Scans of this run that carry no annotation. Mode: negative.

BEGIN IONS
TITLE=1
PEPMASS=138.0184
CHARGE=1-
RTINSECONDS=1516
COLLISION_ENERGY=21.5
52.941 37
108.020 101
138.018 999
END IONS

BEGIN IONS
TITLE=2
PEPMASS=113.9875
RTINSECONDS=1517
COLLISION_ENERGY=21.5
59.049 39
68.994 999
69.998 796
97.930 41
113.988 189
END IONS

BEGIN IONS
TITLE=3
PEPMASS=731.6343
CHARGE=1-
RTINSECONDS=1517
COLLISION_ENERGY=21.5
59.979 21
71.045 25
120.014 20
553.170 26
617.118 28
687.648 31
731.634 999
END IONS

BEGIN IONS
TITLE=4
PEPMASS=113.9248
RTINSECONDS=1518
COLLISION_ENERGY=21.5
57.033 30
59.049 30
68.994 999
69.998 933
97.930 48
113.925 373
END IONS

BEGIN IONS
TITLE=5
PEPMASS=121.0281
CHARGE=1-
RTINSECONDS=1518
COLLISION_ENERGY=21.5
63.974 25
70.918 156
94.876 26
108.980 24
121.028 999
END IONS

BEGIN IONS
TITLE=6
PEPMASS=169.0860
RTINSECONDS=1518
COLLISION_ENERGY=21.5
90.080 46
125.096 999
141.110 47
169.086 387
END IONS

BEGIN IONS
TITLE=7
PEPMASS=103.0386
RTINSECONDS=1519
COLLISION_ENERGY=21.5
57.033 999
57.937 81
59.049 246
99.924 119
103.039 363
END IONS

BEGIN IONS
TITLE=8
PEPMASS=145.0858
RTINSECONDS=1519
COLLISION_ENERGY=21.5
83.049 57
99.080 33
99.924 30
100.932 366
101.059 64
101.932 41
115.919 999
116.919 116
116.927 31
145.085 30
END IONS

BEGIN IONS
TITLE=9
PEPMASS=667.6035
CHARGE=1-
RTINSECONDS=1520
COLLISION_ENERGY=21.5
123.854 16
150.106 16
212.233 16
287.758 15
314.906 17
466.242 17
623.612 42
667.603 999
END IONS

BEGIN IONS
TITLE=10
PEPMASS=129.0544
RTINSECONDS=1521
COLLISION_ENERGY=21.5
61.908 298
62.797 288
71.220 375
71.223 331
71.228 999
71.231 716
85.028 898
89.228 289
90.164 296
END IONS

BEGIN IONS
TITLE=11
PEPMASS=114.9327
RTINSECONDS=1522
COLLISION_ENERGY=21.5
68.994 531
97.930 108
99.924 459
114.933 999
END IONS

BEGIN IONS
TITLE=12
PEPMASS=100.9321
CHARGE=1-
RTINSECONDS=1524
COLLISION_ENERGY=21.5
99.924 331
100.925 399
100.932 999
100.944 236
END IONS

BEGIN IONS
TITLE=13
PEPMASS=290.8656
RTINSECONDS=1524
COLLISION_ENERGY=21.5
69.906 320
69.910 44
164.888 84
258.875 999
290.864 36
END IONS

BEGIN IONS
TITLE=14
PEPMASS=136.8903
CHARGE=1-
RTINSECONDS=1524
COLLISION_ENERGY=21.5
52.995 21
93.033 103
93.044 64
136.890 999
END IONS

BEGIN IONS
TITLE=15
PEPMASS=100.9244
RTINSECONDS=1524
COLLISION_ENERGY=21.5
83.929 25
100.924 999
END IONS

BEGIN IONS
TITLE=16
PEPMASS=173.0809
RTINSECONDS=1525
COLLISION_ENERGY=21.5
82.917 54
111.080 479
129.878 136
173.081 999
END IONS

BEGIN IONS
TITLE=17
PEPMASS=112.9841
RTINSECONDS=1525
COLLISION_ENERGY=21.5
68.994 999
112.984 100
END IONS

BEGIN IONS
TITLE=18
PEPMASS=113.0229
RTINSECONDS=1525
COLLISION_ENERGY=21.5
68.994 999
END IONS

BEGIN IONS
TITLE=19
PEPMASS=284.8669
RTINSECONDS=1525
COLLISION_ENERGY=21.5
54.936 60
95.996 56
112.984 254
120.092 74
158.889 125
252.877 999
END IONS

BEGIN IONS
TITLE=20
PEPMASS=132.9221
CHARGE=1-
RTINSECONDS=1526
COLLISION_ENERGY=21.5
100.932 48
115.919 999
116.919 40
132.922 190
END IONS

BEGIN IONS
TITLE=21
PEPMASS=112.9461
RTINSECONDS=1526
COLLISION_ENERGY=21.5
68.994 999
END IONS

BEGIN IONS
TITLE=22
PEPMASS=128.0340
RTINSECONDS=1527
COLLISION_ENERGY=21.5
60.777 141
70.644 887
84.562 186
84.937 156
128.034 999
END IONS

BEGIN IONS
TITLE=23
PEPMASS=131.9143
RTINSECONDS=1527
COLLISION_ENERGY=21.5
71.116 131
91.139 32
99.924 87
100.932 94
115.919 999
END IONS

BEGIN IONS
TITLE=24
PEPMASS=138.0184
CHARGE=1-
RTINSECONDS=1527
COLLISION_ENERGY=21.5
70.992 36
93.117 38
108.020 61
125.834 38
138.018 999
END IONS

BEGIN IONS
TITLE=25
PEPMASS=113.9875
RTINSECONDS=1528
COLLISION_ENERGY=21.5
57.033 31
68.994 999
69.998 882
97.930 71
113.988 228
END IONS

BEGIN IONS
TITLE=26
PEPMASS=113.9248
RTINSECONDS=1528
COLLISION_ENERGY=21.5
59.049 39
68.994 999
69.998 891
97.930 64
113.925 437
END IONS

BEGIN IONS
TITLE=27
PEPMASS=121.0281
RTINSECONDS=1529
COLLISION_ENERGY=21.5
56.287 26
70.150 27
70.686 208
117.861 30
121.028 999
END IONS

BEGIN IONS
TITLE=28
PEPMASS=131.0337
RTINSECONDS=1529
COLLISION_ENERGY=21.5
68.981 136
85.065 338
87.043 621
99.924 423
113.925 999
131.034 250
END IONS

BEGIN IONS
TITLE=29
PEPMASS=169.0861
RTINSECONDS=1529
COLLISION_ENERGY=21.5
58.916 43
69.033 61
69.899 50
71.049 97
125.096 999
166.106 45
169.086 326
END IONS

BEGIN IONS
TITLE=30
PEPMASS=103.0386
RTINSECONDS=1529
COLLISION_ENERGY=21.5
57.033 999
59.049 213
75.077 102
91.084 95
103.039 354
END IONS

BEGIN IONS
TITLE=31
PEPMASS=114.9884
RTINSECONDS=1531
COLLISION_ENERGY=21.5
68.994 846
71.080 257
71.084 76
97.930 170
99.924 999
105.883 42
114.989 87
END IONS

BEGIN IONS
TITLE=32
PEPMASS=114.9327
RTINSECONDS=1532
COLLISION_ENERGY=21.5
53.929 24
68.994 457
97.930 92
99.924 431
114.933 999
END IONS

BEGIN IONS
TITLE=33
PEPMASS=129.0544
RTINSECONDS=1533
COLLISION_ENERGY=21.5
56.012 460
85.028 999
99.924 657
101.023 611
105.893 528
END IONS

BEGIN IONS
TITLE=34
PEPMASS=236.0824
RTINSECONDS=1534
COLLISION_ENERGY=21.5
58.023 136
161.893 201
162.892 207
173.861 136
174.009 379
176.024 895
178.040 999
178.054 163
203.940 372
204.939 378
236.082 138
END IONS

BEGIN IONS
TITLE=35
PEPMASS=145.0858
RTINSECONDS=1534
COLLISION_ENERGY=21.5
83.049 60
99.080 33
100.932 388
101.059 62
101.932 33
115.919 999
116.919 107
116.927 38
145.086 39
END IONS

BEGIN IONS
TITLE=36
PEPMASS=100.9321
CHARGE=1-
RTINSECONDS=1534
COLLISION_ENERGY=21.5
70.020 84
70.024 24
85.880 9
100.932 999
END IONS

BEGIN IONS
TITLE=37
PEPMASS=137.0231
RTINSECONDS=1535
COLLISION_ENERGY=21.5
69.061 181
93.033 721
93.044 686
137.023 999
END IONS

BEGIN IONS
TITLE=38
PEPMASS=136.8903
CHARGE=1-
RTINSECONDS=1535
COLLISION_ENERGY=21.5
75.062 24
93.033 71
93.044 70
136.890 999
END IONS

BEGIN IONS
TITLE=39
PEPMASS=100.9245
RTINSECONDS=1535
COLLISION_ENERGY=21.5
99.924 341
100.924 451
100.932 999
100.944 260
END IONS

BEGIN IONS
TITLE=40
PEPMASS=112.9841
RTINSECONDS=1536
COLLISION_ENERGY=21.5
68.994 999
112.984 91
END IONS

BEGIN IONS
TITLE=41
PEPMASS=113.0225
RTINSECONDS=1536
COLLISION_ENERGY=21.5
68.994 999
END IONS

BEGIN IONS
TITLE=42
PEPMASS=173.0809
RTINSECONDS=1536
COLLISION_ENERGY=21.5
59.012 50
111.080 577
122.024 44
126.834 42
129.090 45
129.878 85
173.081 999
END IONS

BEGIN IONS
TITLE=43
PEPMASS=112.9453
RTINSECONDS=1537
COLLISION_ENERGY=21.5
68.994 999
END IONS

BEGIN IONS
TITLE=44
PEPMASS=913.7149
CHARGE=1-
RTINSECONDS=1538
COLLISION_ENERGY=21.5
64.983 779
69.067 764
111.097 781
113.901 837
316.036 859
431.780 999
534.671 925
END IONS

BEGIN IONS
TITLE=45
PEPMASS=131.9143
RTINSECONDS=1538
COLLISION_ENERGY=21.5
99.924 152
100.932 43
106.063 36
115.919 999
END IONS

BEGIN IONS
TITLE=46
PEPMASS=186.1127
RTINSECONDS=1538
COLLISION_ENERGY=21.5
74.899 71
125.096 754
142.897 183
158.892 270
186.113 999
END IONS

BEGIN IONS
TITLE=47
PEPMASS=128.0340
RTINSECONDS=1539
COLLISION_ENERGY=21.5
53.018 166
70.883 395
70.887 841
118.876 160
128.034 999
END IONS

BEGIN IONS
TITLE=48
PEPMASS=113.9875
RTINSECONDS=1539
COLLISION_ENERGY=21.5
59.049 40
68.994 999
69.998 805
97.930 48
113.988 192
END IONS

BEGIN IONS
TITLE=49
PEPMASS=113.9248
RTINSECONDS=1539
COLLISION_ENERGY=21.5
59.049 33
68.994 999
69.998 878
113.925 289
END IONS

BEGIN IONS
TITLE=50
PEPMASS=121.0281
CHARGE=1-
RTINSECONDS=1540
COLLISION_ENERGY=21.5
57.867 24
64.219 27
65.860 27
70.655 174
121.028 999
END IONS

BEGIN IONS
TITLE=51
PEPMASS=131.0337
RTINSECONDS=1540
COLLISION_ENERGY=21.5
62.056 166
69.012 180
85.064 462
87.043 999
93.047 210
99.924 329
113.925 588
115.060 196
115.945 187
118.046 193
119.902 194
131.033 347
END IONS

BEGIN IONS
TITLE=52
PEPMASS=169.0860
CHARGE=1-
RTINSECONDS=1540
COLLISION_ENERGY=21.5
71.049 59
125.060 59
125.096 999
169.086 341
END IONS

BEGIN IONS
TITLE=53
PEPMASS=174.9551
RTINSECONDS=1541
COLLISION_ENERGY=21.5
146.960 999
174.955 259
END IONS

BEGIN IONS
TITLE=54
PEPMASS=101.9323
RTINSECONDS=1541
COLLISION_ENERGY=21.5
57.033 133
99.924 999
101.933 695
END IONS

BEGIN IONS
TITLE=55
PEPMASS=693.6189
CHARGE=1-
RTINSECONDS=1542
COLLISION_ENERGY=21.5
54.078 26
71.082 108
77.070 53
148.061 30
236.739 31
428.882 34
554.814 31
649.630 66
693.619 999
END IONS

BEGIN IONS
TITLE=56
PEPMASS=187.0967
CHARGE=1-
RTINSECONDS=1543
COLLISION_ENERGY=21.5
70.924 163
99.924 42
116.926 36
125.096 507
142.897 110
143.848 34
143.898 174
158.881 35
158.892 191
159.893 246
169.085 34
187.097 999
END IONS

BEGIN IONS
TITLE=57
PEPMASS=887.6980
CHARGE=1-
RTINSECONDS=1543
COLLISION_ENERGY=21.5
69.646 999
93.486 72
96.905 64
97.264 86
125.442 66
135.286 70
172.914 79
831.320 79
END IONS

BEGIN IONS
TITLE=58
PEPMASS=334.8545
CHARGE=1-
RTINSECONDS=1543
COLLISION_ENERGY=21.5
51.988 40
111.073 44
118.872 39
160.892 60
243.817 77
244.823 999
291.054 47
END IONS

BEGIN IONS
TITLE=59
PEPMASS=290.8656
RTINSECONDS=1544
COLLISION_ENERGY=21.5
164.888 141
258.875 999
END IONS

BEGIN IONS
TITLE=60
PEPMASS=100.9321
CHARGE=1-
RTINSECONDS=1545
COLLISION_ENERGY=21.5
99.924 343
100.925 376
100.932 999
100.944 244
END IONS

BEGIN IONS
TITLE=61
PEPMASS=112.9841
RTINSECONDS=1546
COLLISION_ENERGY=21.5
68.994 999
112.984 101
END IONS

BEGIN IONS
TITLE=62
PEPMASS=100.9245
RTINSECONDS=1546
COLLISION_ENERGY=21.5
51.908 27
77.063 30
100.924 999
END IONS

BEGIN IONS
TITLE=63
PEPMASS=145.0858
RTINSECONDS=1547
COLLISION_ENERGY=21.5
83.049 49
99.924 33
100.932 369
101.059 46
101.932 42
115.919 999
116.919 117
145.086 33
END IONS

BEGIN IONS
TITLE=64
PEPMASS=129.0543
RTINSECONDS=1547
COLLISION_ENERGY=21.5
67.021 598
84.999 649
85.028 999
93.883 639
118.017 637
END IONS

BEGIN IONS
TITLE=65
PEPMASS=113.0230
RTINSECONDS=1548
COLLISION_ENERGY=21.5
68.994 999
END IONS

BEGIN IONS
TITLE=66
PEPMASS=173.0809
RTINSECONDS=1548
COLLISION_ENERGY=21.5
59.012 57
70.955 50
111.080 476
112.083 47
116.927 51
129.090 52
129.878 139
173.081 999
END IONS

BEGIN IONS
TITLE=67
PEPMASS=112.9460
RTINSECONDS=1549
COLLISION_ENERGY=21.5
68.994 999
END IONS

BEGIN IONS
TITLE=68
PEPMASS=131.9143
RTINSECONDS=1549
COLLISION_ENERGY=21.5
70.459 233
99.924 100
100.932 67
115.919 999
END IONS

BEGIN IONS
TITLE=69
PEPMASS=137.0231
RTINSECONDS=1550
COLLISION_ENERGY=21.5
93.033 999
93.044 673
108.020 203
137.023 716
END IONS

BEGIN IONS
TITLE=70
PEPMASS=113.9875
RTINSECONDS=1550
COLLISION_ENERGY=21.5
59.049 50
68.994 999
69.998 890
97.930 59
113.988 192
END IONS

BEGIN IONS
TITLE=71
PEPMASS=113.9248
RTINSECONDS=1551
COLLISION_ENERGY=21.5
57.033 47
59.049 40
68.994 999
69.998 898
97.930 60
113.925 479
END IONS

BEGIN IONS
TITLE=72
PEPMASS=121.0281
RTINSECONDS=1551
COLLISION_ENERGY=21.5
60.979 26
94.028 31
100.013 30
121.028 999
END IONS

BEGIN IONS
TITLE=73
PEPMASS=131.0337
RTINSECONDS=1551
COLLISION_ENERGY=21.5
59.012 257
59.037 191
63.917 226
85.065 383
87.044 635
99.924 637
113.925 999
131.034 524
END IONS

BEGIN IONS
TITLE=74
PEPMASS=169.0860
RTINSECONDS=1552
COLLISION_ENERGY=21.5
71.049 133
72.000 51
103.850 49
110.978 51
125.059 91
125.096 999
160.153 45
169.086 467
END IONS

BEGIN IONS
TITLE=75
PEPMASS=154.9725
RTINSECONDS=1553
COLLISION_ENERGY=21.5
58.990 113
60.986 285
68.994 146
112.984 999
154.972 32
END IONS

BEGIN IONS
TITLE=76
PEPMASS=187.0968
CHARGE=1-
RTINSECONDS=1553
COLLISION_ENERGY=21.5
70.966 55
70.970 71
99.924 31
115.919 26
125.096 469
142.897 264
143.070 28
143.898 331
158.892 404
159.893 511
169.086 31
187.097 999
END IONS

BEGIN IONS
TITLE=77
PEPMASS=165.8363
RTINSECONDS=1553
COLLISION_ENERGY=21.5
69.841 326
77.709 23
97.268 26
101.426 25
165.836 999
END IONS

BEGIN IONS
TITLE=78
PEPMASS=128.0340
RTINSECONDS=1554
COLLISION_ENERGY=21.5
71.225 282
71.229 518
85.028 148
128.034 999
END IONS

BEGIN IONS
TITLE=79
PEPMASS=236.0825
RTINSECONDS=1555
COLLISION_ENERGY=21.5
70.040 999
70.044 468
91.930 227
103.919 283
137.976 132
142.933 154
174.008 158
176.024 642
178.041 852
190.812 171
203.900 209
203.940 325
204.940 295
236.082 135
END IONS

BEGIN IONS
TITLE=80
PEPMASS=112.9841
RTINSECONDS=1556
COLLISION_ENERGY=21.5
68.994 999
112.984 106
END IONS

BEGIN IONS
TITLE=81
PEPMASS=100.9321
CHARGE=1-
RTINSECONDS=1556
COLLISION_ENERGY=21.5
99.924 291
100.924 416
100.932 999
100.944 174
END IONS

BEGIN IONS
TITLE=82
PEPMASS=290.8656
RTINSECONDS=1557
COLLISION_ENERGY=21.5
70.019 79
70.024 182
112.984 50
164.888 126
258.848 31
258.876 999
END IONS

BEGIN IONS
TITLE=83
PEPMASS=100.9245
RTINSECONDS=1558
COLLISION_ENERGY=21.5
99.924 333
100.924 426
100.932 999
100.944 175
101.023 22
END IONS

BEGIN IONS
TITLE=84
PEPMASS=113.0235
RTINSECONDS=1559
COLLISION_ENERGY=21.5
68.994 999
END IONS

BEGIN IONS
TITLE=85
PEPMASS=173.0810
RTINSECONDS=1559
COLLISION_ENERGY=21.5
59.012 144
61.987 98
102.961 59
111.080 554
112.984 89
129.878 513
145.034 60
155.886 63
173.081 999
END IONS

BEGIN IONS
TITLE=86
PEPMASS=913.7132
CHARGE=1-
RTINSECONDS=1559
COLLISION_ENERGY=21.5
71.228 999
71.232 534
106.481 242
109.617 269
146.092 277
340.584 279
411.496 308
465.748 300
END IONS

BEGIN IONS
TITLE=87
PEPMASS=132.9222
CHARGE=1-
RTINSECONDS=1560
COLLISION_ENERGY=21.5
100.932 38
115.919 999
116.919 35
132.922 236
END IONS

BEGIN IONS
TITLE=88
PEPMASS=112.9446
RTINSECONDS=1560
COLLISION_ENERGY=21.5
68.994 999
END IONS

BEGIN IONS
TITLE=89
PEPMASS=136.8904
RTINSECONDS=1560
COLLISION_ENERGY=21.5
93.033 154
93.044 51
111.098 38
136.890 999
END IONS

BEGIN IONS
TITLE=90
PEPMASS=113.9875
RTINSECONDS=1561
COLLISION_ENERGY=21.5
59.049 84
68.994 999
69.998 877
97.930 57
113.988 166
END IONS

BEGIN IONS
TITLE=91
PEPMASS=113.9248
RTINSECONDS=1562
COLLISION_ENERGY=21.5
59.049 42
68.994 999
69.998 812
97.930 53
113.925 357
END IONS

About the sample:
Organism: Solanum lycopersicum
MS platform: Thermo Q Exactive Plus Orbitrap
Preparation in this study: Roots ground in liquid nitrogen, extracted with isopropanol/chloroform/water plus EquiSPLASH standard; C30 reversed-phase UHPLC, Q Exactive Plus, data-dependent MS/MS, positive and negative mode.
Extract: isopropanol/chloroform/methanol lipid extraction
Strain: Moneymaker
Material: roots
Treatment: hypoxia (48 h waterlogging)
Method: C30 reversed phase, negative mode
Project: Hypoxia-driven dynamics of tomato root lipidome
